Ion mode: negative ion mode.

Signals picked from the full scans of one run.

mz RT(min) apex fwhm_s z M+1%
440.836 18.42 8.8e4 28 - -
347.865 18.42 6.9e4 6 - -
286.891 18.43 2.9e5 15 - -
228.948 18.43 2.1e5 4 - -
123.003 18.43 1.9e5 34 - -
335.056 18.43 1.6e5 19 - -
139.000 18.43 1.1e5 12 - -
336.891 18.43 1.0e5 4 - -
417.904 18.43 9.6e4 22 - -
87.974 18.43 9.0e4 7 - -
334.864 18.43 8.3e4 4 - -
167.015 18.43 8.0e4 10 - -
105.936 18.43 8.0e4 24 - -
400.826 18.43 7.5e4 4 - -
507.335 18.43 7.1e4 5 - -
348.056 18.43 7.0e4 9 - -
72.535 18.43 5.1e4 6 - -
386.882 18.43 4.8e4 4 - -
402.885 18.45 2.0e5 26 - -
244.964 18.45 1.8e5 10 - -
522.864 18.45 6.0e5 19 - -
547.828 18.45 5.7e5 26 - -
162.968 18.45 4.7e5 35 - -
190.956 18.45 4.4e5 36 - -
163.014 18.45 3.9e5 25 - -
363.887 18.45 3.3e5 30 - -
944.029 18.45 3.3e5 16 - -
180.927 18.45 3.2e5 34 - -
229.022 18.45 3.2e5 10 - -
465.857 18.45 2.8e5 24 - -
334.914 18.45 2.7e5 29 - -
352.863 18.45 2.4e5 22 - -
100.002 18.45 2.2e5 26 - -
150.963 18.45 2.1e5 34 - -
73.978 18.45 2.1e5 7 - -
82.973 18.45 2.1e5 28 - -
392.856 18.45 2.0e5 13 - -
468.856 18.45 2.0e5 20 - -
673.800 18.45 1.9e5 20 - -
189.008 18.45 1.9e5 16 - -
295.036 18.45 1.8e5 20 - -
401.078 18.45 1.6e5 9 - -
694.805 18.45 1.4e5 6 - -
400.904 18.45 1.4e5 19 - -
73.728 18.45 1.3e5 29 - -
163.994 18.45 1.3e5 12 - -
182.989 18.45 1.3e5 12 - -
83.014 18.45 1.1e5 6 - -
349.390 18.45 1.1e5 22 - -
315.903 18.45 1.0e5 17 - -
101.012 18.45 9.4e4 10 - -
458.828 18.45 9.4e4 23 - -
509.842 18.45 8.4e4 10 - -
434.856 18.45 7.2e4 7 - -
392.939 18.45 6.8e4 4 - -
646.790 18.47 7.3e4 9 - -
123.971 18.48 4.9e5 32 - -
845.231 18.48 4.5e5 19 - -
309.952 18.48 4.4e5 28 - -
825.065 18.48 4.3e5 17 - -
269.928 18.48 4.0e5 30 - -
898.212 18.48 3.5e5 22 2 109
932.699 18.48 3.4e5 19 - -
99.007 18.48 2.8e5 22 - -
895.709 18.48 2.7e5 9 - -
790.078 18.48 2.6e5 6 - -
754.757 18.48 2.2e5 7 - -
103.414 18.48 1.9e5 6 - -
803.408 18.48 1.9e5 13 - -
402.373 18.48 1.4e5 17 - -
719.433 18.48 1.4e5 9 - -
420.865 18.48 1.3e5 7 - -
375.924 18.48 1.3e5 13 - -
205.966 18.48 1.1e5 15 - -
574.822 18.48 1.1e5 9 - -
586.820 18.48 1.0e5 12 - -
83.726 18.48 1.0e5 32 - -
483.875 18.48 9.7e4 22 - -
248.896 18.48 9.5e4 22 - -
400.912 18.48 8.8e4 10 - -
409.386 18.48 7.7e4 7 - -
547.327 18.48 6.4e4 6 - -
648.456 18.48 6.0e4 7 - -
412.887 18.48 5.9e4 22 - -
256.927 18.50 4.2e5 29 - -
653.799 18.50 3.4e5 19 - -
294.918 18.50 2.0e5 29 - -
294.769 18.50 1.9e5 29 - -
400.656 18.50 1.8e5 22 - -
620.816 18.50 1.6e5 21 - -
697.443 18.50 1.2e5 6 - -
162.953 18.50 5.4e5 16 - -
408.884 18.50 3.9e5 7 - -
162.905 18.50 3.4e5 22 - -
588.837 18.50 3.3e5 26 - -
79.865 18.50 3.2e5 6 - -
683.779 18.50 3.2e5 10 - -
979.350 18.50 2.5e5 22 - -
147.963 18.50 2.0e5 38 - -
951.196 18.50 2.0e5 9 - -
454.853 18.50 1.9e5 4 - -
369.387 18.50 1.4e5 5 - -
356.905 18.50 1.2e5 6 - -
271.938 18.50 1.1e5 13 - -
334.924 18.50 1.1e5 9 - -
294.927 18.50 8.6e4 22 - -
72.535 18.50 7.6e4 10 - -
440.615 18.50 6.4e4 9 - -
368.067 18.50 5.7e4 10 - -
187.956 18.52 6.2e5 32 - -
294.887 18.52 4.8e5 29 - -
696.776 18.52 4.8e5 16 - -
686.783 18.52 4.6e5 20 - -
203.987 18.52 4.5e5 26 - -
167.961 18.52 4.5e5 39 - -
400.847 18.52 4.0e5 20 - -
878.217 18.52 3.8e5 15 2 86
294.891 18.52 3.8e5 26 - -
296.920 18.52 3.6e5 31 - -
185.977 18.52 3.4e5 32 - -
966.018 18.52 3.3e5 16 - -
692.787 18.52 3.2e5 18 - -
845.732 18.52 3.2e5 12 - -
165.974 18.52 3.1e5 20 - -
719.100 18.52 2.9e5 19 - -
403.879 18.52 2.9e5 25 - -
168.962 18.52 2.9e5 38 - -
726.781 18.52 2.3e5 19 - -
860.388 18.52 2.3e5 13 - -
102.990 18.52 1.9e5 42 - -
648.121 18.52 1.8e5 16 - -
82.087 18.52 1.6e5 16 - -
377.911 18.52 1.6e5 9 - -
85.752 18.52 1.5e5 6 - -
909.715 18.52 1.5e5 16 - -
874.053 18.52 1.4e5 7 - -
505.849 18.52 1.2e5 20 - -
268.910 18.52 1.1e5 17 - -
80.965 18.52 1.0e5 9 - -
441.103 18.52 9.6e4 9 - -
523.868 18.52 9.2e4 6 - -
347.715 18.52 8.7e4 9 - -
277.925 18.54 6.1e5 29 - -
297.915 18.54 3.3e5 34 - -
228.840 18.54 3.0e5 24 - -
667.286 18.54 1.0e5 13 - -
401.089 18.54 1.0e5 10 - -
561.322 18.54 7.7e4 15 - -
645.293 18.54 5.7e4 6 - -
270.929 18.55 3.0e5 19 - -
188.871 18.55 2.2e5 32 - -
101.989 18.55 2.2e5 26 - -
228.917 18.55 2.1e5 15 - -
697.110 18.55 2.0e5 13 - -
720.771 18.55 1.8e5 25 - -
156.955 18.55 1.7e5 28 - -
661.452 18.55 1.4e5 15 - -
229.027 18.55 1.4e5 9 - -
687.284 18.55 1.3e5 7 - -
387.879 18.55 1.3e5 13 - -
367.859 18.55 1.1e5 19 - -
228.951 18.55 9.1e4 7 - -
93.861 18.55 9.0e4 10 - -
456.896 18.55 7.4e4 13 - -
367.696 18.55 6.3e4 19 - -
612.398 18.55 5.5e4 10 - -
440.893 18.57 1.2e5 25 - -
449.862 18.57 1.1e5 15 - -
571.822 18.57 8.0e4 10 - -
546.782 18.57 5.2e4 6 - -
269.959 18.57 5.8e5 32 - -
895.375 18.57 4.9e5 20 - -
580.314 18.57 4.4e5 17 2 60
931.197 18.57 3.3e5 17 - -
79.865 18.57 3.1e5 10 - -
803.075 18.57 3.0e5 19 - -
315.403 18.57 2.2e5 17 - -
134.973 18.57 2.1e5 31 - -
768.088 18.57 1.9e5 7 - -
628.832 18.57 1.3e5 20 - -
139.000 18.57 1.3e5 10 - -
100.219 18.57 1.2e5 26 - -
248.974 18.57 8.3e4 4 - -
498.820 18.57 6.7e4 6 - -
506.530 18.57 5.2e4 4 - -
684.113 18.59 2.1e5 15 - -
792.247 18.60 5.6e5 19 2 80
91.640 18.60 5.3e5 23 - -
825.232 18.60 4.7e5 22 - -
760.760 18.60 4.0e5 17 - -
362.892 18.60 3.4e5 22 - -
548.830 18.60 3.3e5 16 - -
707.775 18.60 3.1e5 19 - -
343.898 18.60 3.0e5 27 - -
335.399 18.60 3.0e5 9 - -
789.744 18.60 2.6e5 20 - -
237.933 18.60 2.5e5 28 - -
378.887 18.60 2.3e5 6 - -
732.763 18.60 2.2e5 10 - -
388.888 18.60 2.0e5 20 - -
